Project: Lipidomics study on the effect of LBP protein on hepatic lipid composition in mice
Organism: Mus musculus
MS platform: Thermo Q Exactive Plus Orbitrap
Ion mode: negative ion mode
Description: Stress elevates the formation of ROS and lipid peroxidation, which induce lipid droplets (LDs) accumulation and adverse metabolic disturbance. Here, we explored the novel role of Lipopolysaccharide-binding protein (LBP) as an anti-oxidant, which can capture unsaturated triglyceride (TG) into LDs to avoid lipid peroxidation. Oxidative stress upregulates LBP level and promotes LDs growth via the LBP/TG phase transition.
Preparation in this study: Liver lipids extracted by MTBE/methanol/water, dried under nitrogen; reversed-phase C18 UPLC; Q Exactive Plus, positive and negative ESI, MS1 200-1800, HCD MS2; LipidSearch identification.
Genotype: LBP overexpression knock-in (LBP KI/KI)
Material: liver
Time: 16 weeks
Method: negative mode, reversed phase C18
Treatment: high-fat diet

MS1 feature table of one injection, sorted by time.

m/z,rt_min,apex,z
306.9172,2.71,5.2e4,-
598.8511,2.71,4.4e4,-
433.9580,2.71,4.2e4,-
613.3331,2.71,3.8e4,-
338.2680,2.73,7.3e4,-
211.8809,2.73,6.0e4,-
215.0642,2.73,4.5e4,-
520.9068,2.73,3.9e4,-
488.3676,2.75,8.6e4,-
238.9300,2.75,4.1e4,-
316.0343,2.75,3.7e4,-
514.3829,2.78,2.7e5,1
324.9219,2.78,4.1e4,-
371.9877,2.78,3.9e4,-
576.8604,2.80,6.6e4,-
636.3842,2.80,6.6e4,-
400.9065,2.80,4.8e4,-
384.8728,2.80,4.1e4,-
365.8821,2.80,3.5e4,-
541.4186,2.84,1.2e5,-
489.3606,2.84,9.8e4,-
565.3803,2.84,8.4e4,-
349.8727,2.84,7.6e4,-
642.3579,2.84,5.9e4,-
326.2679,2.87,1.1e5,-
214.9507,2.87,5.0e4,-
201.0362,2.89,2.7e5,-
652.3199,2.89,2.5e5,1
1159.7057,2.89,1.5e5,1
377.2703,2.89,8.0e4,-
856.2800,2.89,7.6e4,-
824.2600,2.89,7.3e4,-
647.3678,2.89,7.3e4,-
896.2606,2.89,5.7e4,-
341.1066,2.89,5.4e4,-
327.2520,2.89,4.4e4,-
285.9064,2.89,3.8e4,-
834.2902,2.91,2.8e5,1
612.3854,2.91,2.7e5,1
626.3175,2.91,2.7e5,1
720.3065,2.91,2.1e5,1
840.3069,2.91,1.7e5,1
694.3038,2.91,1.5e5,-
788.2934,2.91,1.3e5,1
682.3382,2.91,1.2e5,-
669.4063,2.91,1.1e5,-
850.2614,2.91,1.1e5,1
1227.6929,2.91,8.2e4,1
390.8682,2.91,7.7e4,-
750.3256,2.91,6.1e4,-
262.1358,2.91,5.8e4,-
243.0858,2.91,5.5e4,-
299.2207,2.91,5.4e4,-
468.8936,2.91,5.0e4,-
299.0000,2.91,4.7e4,-
816.3451,2.91,4.4e4,-
339.2149,2.91,4.2e4,-
612.3531,2.91,3.9e4,-
620.3208,2.94,2.5e5,1
230.9540,2.94,2.4e5,-
902.2763,2.94,1.7e5,1
680.3718,2.94,1.3e5,-
280.9363,2.94,1.2e5,-
713.2810,2.94,1.1e5,-
688.3083,2.94,1.1e5,-
762.2910,2.94,1.0e5,-
585.3494,2.94,1.0e5,-
325.1998,2.94,8.2e4,-
650.2652,2.94,8.1e4,-
918.2493,2.94,7.3e4,-
970.2636,2.94,6.8e4,-
748.3588,2.94,6.8e4,-
866.2298,2.94,6.2e4,-
684.3292,2.94,6.0e4,-
756.2734,2.94,6.0e4,-
230.0627,2.94,5.6e4,-
696.3018,2.94,5.4e4,-
215.0647,2.94,5.3e4,-
232.9298,2.94,4.9e4,-
227.1633,2.94,4.4e4,-
736.2705,2.96,2.6e5,-
210.9478,2.96,2.4e5,-
782.2749,2.96,1.6e5,1
221.0229,2.96,1.3e5,-
472.8308,2.96,1.2e5,-
710.2875,2.96,9.6e4,-
666.3953,2.96,9.1e4,-
204.9551,2.96,9.0e4,-
804.2578,2.96,8.7e4,-
798.2409,2.96,8.4e4,-
781.2693,2.96,7.2e4,-
267.1947,2.96,5.9e4,-
778.2726,2.96,5.8e4,-
201.1477,2.96,5.7e4,-
755.2924,2.96,4.4e4,-
908.2934,2.96,4.3e4,-
203.0907,2.96,4.0e4,-
668.2824,2.98,1.0e5,-
301.5448,2.98,8.9e4,-
579.3867,2.98,5.4e4,-
